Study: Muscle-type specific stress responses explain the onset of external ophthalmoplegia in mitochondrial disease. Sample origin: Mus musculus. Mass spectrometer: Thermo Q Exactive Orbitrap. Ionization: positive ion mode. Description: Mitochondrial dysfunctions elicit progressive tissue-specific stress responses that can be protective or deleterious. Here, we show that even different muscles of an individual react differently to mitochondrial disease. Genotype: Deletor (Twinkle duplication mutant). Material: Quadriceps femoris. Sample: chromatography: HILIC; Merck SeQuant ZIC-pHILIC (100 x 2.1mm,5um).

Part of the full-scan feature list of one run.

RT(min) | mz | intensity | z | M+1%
6.92 | 257.147 | 8.4e5 | - | -
6.92 | 156.042 | 8.1e5 | - | -
6.92 | 170.970 | 3.5e5 | - | -
6.92 | 163.133 | 3.3e5 | - | -
6.92 | 222.149 | 3.2e5 | - | -
6.92 | 132.142 | 2.9e5 | - | -
6.94 | 175.189 | 1.4e6 | - | -
6.94 | 118.052 | 1.3e6 | - | -
6.94 | 193.144 | 4.8e5 | - | -
6.94 | 202.992 | 2.8e5 | - | -
6.94 | 255.109 | 2.3e5 | - | -
6.94 | 191.150 | 1.9e5 | - | -
6.98 | 400.183 | 2.0e6 | 1 | 17
6.98 | 72.081 | 1.4e6 | - | -
6.98 | 181.010 | 3.9e5 | - | -
6.98 | 395.153 | 3.7e5 | - | -
6.98 | 240.143 | 2.3e5 | - | -
6.98 | 335.034 | 1.9e5 | - | -
7.00 | 166.108 | 1.5e6 | - | -
7.00 | 137.039 | 1.4e6 | - | -
7.00 | 119.035 | 5.6e5 | - | -
7.00 | 408.149 | 4.3e5 | - | -
7.00 | 386.167 | 4.0e5 | - | -
7.00 | 375.052 | 2.5e5 | - | -
7.00 | 397.035 | 2.5e5 | - | -
7.00 | 214.099 | 1.9e5 | - | -
7.02 | 332.097 | 2.0e6 | 1 | 16
7.02 | 85.028 | 5.8e5 | - | -
7.04 | 273.049 | 3.2e5 | - | -
7.04 | 354.079 | 3.0e5 | - | -
7.04 | 384.296 | 1.9e5 | - | -
7.04 | 62.127 | 1.6e5 | - | -
7.06 | 61.040 | 1.9e6 | - | -
7.06 | 314.146 | 7.0e5 | - | -
7.06 | 194.023 | 3.7e5 | - | -
7.06 | 148.043 | 3.1e5 | - | -
7.06 | 73.028 | 2.2e5 | - | -
7.06 | 67.271 | 2.2e5 | - | -
7.08 | 137.040 | 2.6e6 | - | -
7.08 | 137.053 | 1.2e6 | - | -
